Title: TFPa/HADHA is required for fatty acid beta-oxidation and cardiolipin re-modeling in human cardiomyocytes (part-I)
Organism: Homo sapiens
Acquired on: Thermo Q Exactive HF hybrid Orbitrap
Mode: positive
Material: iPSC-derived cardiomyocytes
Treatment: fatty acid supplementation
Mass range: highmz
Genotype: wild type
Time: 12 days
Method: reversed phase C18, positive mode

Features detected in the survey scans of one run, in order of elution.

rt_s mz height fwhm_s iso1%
360 1585.7007 4.7e5 2 67
361 1592.1933 5.2e5 4 -
361 1610.7359 5.2e5 3 -
361 1576.2264 8.6e7 4 97
361 1598.2059 9.1e6 4 88
361 1542.1787 3.8e6 4 73
361 1518.1754 2.8e6 5 39
361 1598.7088 1.7e6 4 77
361 1204.4023 1.7e6 4 142
361 1587.7140 1.2e6 4 123
361 1564.1513 1.1e6 6 -
361 1568.1936 9.9e5 5 106
361 1576.4648 7.6e5 4 95
361 1628.1600 6.8e5 6 -
361 1992.0105 4.8e5 3 131
363 1602.2395 6.0e6 4 96
363 1610.2394 1.3e6 5 101
363 1601.1985 9.1e5 5 -
363 1602.6946 8.1e5 3 95
363 1591.1820 4.6e5 4 -
363 1632.2026 4.5e5 6 102
363 1584.1945 9.5e6 3 98
363 1606.1746 3.0e6 4 103
363 1524.1329 7.6e5 4 104
363 1629.1622 6.5e5 5 71
363 1577.4161 5.4e5 2 -
364 1558.1796 3.9e6 3 97
364 1566.1491 2.7e6 3 92
364 1592.1633 2.0e6 3 101
364 1580.1551 1.7e6 3 90
364 1614.1511 9.6e5 4 108
365 1542.1449 5.2e5 2 -
366 1588.1306 1.2e6 3 105
366 1562.1104 5.5e5 2 89
366 1516.1352 4.6e5 2 99
367 1490.1172 5.6e5 3 96
368 1440.1015 6.8e5 3 88
368 1462.0830 5.2e5 3 89
369 1205.0402 6.0e5 3 92
371 1231.0550 9.3e5 3 83
371 1466.1157 8.9e5 3 93
371 1488.0975 4.4e5 3 99
371 1359.8488 2.0e7 4 77
371 1337.8665 5.2e6 4 74
372 1333.8328 8.0e6 4 77
372 1311.8508 2.4e6 4 76
372 1534.1805 6.2e5 5 103
372 1525.1268 5.2e5 4 -
372 1568.1958 5.0e5 4 94
373 1492.1315 1.4e7 4 95
373 1500.1358 7.3e6 4 94
373 1508.1412 1.1e6 4 90
373 1518.6164 4.7e5 4 56
374 1514.1125 5.6e6 4 90
374 1522.1167 2.0e6 4 92
374 1518.1419 1.7e6 4 90
374 1526.1516 1.2e6 3 93
374 1536.0924 1.2e6 5 98
374 1540.1257 7.1e5 4 91
374 1544.0879 4.4e5 5 96
374 1558.0706 4.8e5 6 101
374 1548.1361 4.4e5 3 96
379 1309.8119 5.6e5 4 76
380 1265.8483 1.6e6 5 75
380 1287.8299 1.5e6 5 75
381 1582.1543 1.8e6 4 -
381 1528.2063 1.1e6 2 93
381 1584.1607 1.1e6 4 -
381 1604.1357 9.0e5 4 -
381 1550.1880 7.8e5 2 99
381 1606.1424 4.9e5 4 45
382 1583.1579 1.8e6 3 -
382 1605.1389 9.3e5 4 -
382 1560.1736 3.7e6 3 100
382 1534.1577 7.9e5 3 97
391 1587.2163 7.4e5 4 104
391 1460.1418 6.0e5 4 93
392 1565.2337 2.3e6 4 101
392 1618.2854 5.4e5 4 104
392 1618.7874 5.2e5 4 108
393 1543.2513 3.6e6 4 98
393 1528.1696 5.6e5 4 93
393 1626.3611 1.4e7 3 104
393 1600.3469 9.1e6 3 106
393 1648.3438 3.8e6 4 114
393 1622.3304 2.5e6 4 -
393 1611.2755 1.8e6 3 99
393 1624.3380 1.6e6 4 61
393 1574.3335 1.5e6 3 107
393 1517.2356 1.2e6 3 100
393 1633.2563 1.1e6 4 102
393 1242.0042 1.1e6 4 138
393 1228.9968 9.4e5 4 156
393 1539.2185 8.0e5 5 96
393 1635.8426 7.0e5 4 73
393 1585.2649 6.2e5 4 112
393 1593.2696 6.1e5 4 -
393 1636.3409 5.8e5 4 96
393 1648.8520 4.8e5 3 86
393 1624.8496 4.6e5 3 210
393 1628.7940 4.4e5 3 47
395 1623.3338 2.8e6 4 -
395 1596.3079 7.6e5 5 79
407 1212.0379 6.7e5 4 86
408 1262.0529 6.6e5 3 87
410 1339.8870 8.5e5 4 78
410 1361.8686 1.6e6 4 75
411 1363.8738 5.5e5 4 31
425 1208.1762 2.6e6 3 87
449 1318.2373 1.9e6 3 93
450 1292.2218 1.1e6 3 89
529 1467.9263 1.2e6 3 98
529 1518.9450 8.4e5 6 -
529 1539.9266 5.7e5 4 94
530 1489.9122 7.7e5 5 90
531 1517.9376 9.4e5 6 -
532 1423.9641 4.6e6 6 83
532 1440.9914 4.5e6 6 91
532 1495.9529 3.0e6 10 65
532 1445.9460 2.8e6 7 92
532 1491.0061 2.6e6 6 89
533 1467.2209 4.4e5 5 81
533 1470.0157 7.7e6 5 -
533 1474.9712 5.9e6 6 -
533 1453.9925 2.0e6 5 21
534 1467.0066 5.1e7 5 91
534 1449.9808 5.0e7 5 91
534 1471.9598 3.6e7 5 89
534 1471.0199 2.0e6 5 -
534 1487.9317 7.9e5 5 95
534 1537.0833 6.1e5 4 96
534 1496.0418 5.8e5 4 49
536 1493.9388 4.2e6 8 91
536 1494.4433 1.5e6 6 265
536 1505.9365 1.1e6 6 -
536 1506.4384 7.5e5 8 -
536 1515.9251 1.8e6 8 107
536 1516.4268 7.1e5 5 271
536 1504.9322 6.9e5 6 150
536 1573.8840 5.1e5 7 -
538 1574.8864 5.3e5 7 89
539 1475.9937 3.9e6 4 -
539 1499.9844 1.4e6 6 35
539 1479.0045 5.6e5 4 -
539 1518.4426 4.7e5 5 123
540 1493.0221 4.3e6 4 82
540 1476.9978 3.5e6 4 47
540 1497.9758 3.0e6 6 88
540 1519.9570 1.2e6 6 87
540 1541.9420 6.7e5 6 91
549 1469.9397 4.5e5 3 -
550 1426.9834 1.7e6 7 -
550 1493.0233 1.5e6 8 84
550 1447.9620 1.4e6 7 86
550 1524.9967 6.1e5 11 47
553 1495.9544 2.9e6 7 -
553 1497.9707 2.2e6 9 -
554 1496.9585 3.1e6 7 -
554 1425.9797 2.0e6 7 -
554 1443.0071 1.8e6 7 91
554 1519.0365 8.0e5 7 103
554 1427.9867 7.6e5 7 32
554 1469.0225 3.0e7 4 87
554 1451.9963 2.9e7 4 88
554 1473.9760 2.2e7 4 90
554 1517.9410 1.7e6 9 81
554 1496.4598 8.6e5 6 68
554 1523.9878 7.1e5 15 -
554 1518.4425 6.2e5 7 222
554 1506.9477 5.2e5 7 148
554 1489.9454 5.0e5 4 86
555 1499.9911 5.7e6 6 92
556 1495.0374 9.5e6 6 85
556 1478.0095 9.4e6 6 89
556 1520.4587 5.5e5 7 -
556 1509.9700 4.9e5 7 42
557 1509.4674 6.4e5 7 47
559 1521.9702 1.6e6 8 86
560 1543.9573 8.6e5 9 93
572 1427.9956 7.8e5 6 77
572 1445.0227 6.7e5 6 90
572 1449.9784 6.2e5 7 82
573 1471.0383 5.9e6 5 85
573 1454.0117 5.8e6 5 90
573 1475.9923 4.1e6 6 89
573 1497.9690 1.5e6 6 102
573 1519.9564 1.1e6 7 94
575 1497.0536 4.6e6 5 83
575 1480.0261 4.3e6 5 90
575 1502.0073 2.7e6 6 90
575 1523.9854 1.1e6 7 86
576 1545.9727 6.7e5 8 97
576 1500.0628 5.4e5 5 -
577 1523.0673 7.4e5 5 75
577 1506.0409 7.3e5 5 85
577 1528.0238 5.8e5 6 89
592 1473.0550 6.5e5 5 81
592 1456.0278 6.5e5 5 86
592 1478.0095 4.9e5 7 87
594 1499.0706 5.2e5 5 75
594 1482.0432 5.0e5 6 85
599 1706.4483 5.2e5 3 118
600 1732.4642 9.3e5 4 115
600 1758.4794 1.0e6 4 124
601 1784.4941 5.4e5 4 117
614 1784.4942 9.7e5 4 129
614 1836.5251 5.1e5 6 -
614 1758.4788 7.4e5 4 126
616 1810.5097 8.7e5 5 129
616 1837.5286 6.6e5 6 68
617 1708.4629 5.6e5 4 118
618 1734.4779 7.2e5 4 127
618 1632.4314 5.8e5 3 112
619 1658.4469 1.3e6 3 114
619 1760.4923 6.9e5 4 122
621 1684.4621 3.0e6 3 117
621 1787.5115 6.3e5 4 -
621 1679.5072 6.0e5 3 119
621 1710.4778 4.6e6 4 121
621 1705.5229 1.1e6 4 -
621 1707.5299 7.9e5 4 -
622 1706.5263 1.2e6 4 -
622 1731.5383 1.1e6 4 125
622 1736.4929 4.9e6 4 122
624 1762.5084 4.2e6 4 122
624 1757.5540 8.6e5 4 116
625 1788.5240 1.9e6 4 123
633 1840.5580 1.1e6 4 129
633 1814.5432 9.4e5 5 126
634 1866.5729 6.7e5 4 127
639 1814.5428 5.9e5 3 -
640 1815.5458 7.3e5 3 72
640 1712.4897 4.5e5 2 127
641 1764.5213 1.8e6 3 122
641 1738.5065 1.6e6 2 128
641 1636.4610 1.1e6 3 116
642 1662.4769 4.2e6 4 114
642 1657.5222 1.8e6 4 113
642 1790.5372 8.5e5 3 131
642 1631.5065 4.8e5 3 114
643 1688.4927 7.3e6 4 116
643 1683.5383 3.2e6 4 118
644 1709.5537 3.3e6 4 119
644 1714.5083 7.9e6 5 121
644 1740.5237 6.8e6 5 121
644 1736.5722 3.0e6 4 -
644 1319.2337 1.2e6 4 106
644 1738.5815 8.5e5 4 31
644 1293.2180 6.9e5 4 95
645 1735.5691 2.4e6 4 -
645 1737.5753 2.0e6 4 -
645 1761.5844 1.4e6 5 121
646 1766.5394 4.4e6 5 119
647 1792.5550 2.6e6 4 128
647 1787.6006 6.6e5 4 124
648 1818.5714 8.7e5 5 126
665 1692.5240 1.1e6 4 115
666 1744.5555 5.0e6 4 120
666 1718.5401 3.3e6 4 119
666 1739.6013 2.2e6 4 128
666 1713.5856 1.6e6 3 118
666 1687.5694 5.0e5 4 122
666 1770.5704 4.3e6 5 125
666 1765.6162 1.8e6 4 130
666 1791.6312 9.0e5 4 -
667 1796.5858 2.2e6 5 126
667 1792.6343 1.1e6 4 66
667 1768.6284 5.8e5 4 32
668 1822.6010 8.3e5 5 125
673 1380.2539 1.0e6 4 104
673 1432.2847 1.3e6 4 108
673 1427.3300 7.1e5 3 109
673 1375.2992 4.9e5 3 100
676 1660.5367 8.8e5 3 115
676 1634.5213 6.0e5 3 117
676 1686.5524 5.9e5 4 120
687 1800.6217 4.7e5 3 124
695 1431.5726 6.3e5 3 132
695 1431.1499 9.4e5 5 110
696 1431.3615 1.5e8 6 108
696 1414.3337 9.2e6 6 105
698 1431.5725 5.9e5 2 -
698 1431.5295 4.4e5 2 -
699 1436.3110 3.4e7 7 112
699 1550.4396 8.2e5 3 114
699 1576.4574 6.9e5 3 101
699 1494.2691 5.2e5 2 95
716 1283.0710 5.3e5 3 94
723 1281.0552 5.3e6 2 95
723 1286.0068 1.6e6 2 97
723 1351.1318 1.3e6 2 101
723 1365.1468 4.7e5 2 106
729 1268.1393 5.5e5 2 109
729 1263.1902 7.7e6 2 99
732 1329.2374 4.9e5 2 107
733 1331.2524 2.2e7 2 105
733 1394.1642 5.7e5 2 106
733 1336.1987 1.2e6 2 111
736 1399.3149 1.7e7 1 111
736 1404.2594 9.1e5 2 121
736 1462.2253 4.7e5 2 107
739 1467.3778 2.9e6 2 117
741 1535.4396 4.7e5 2 121
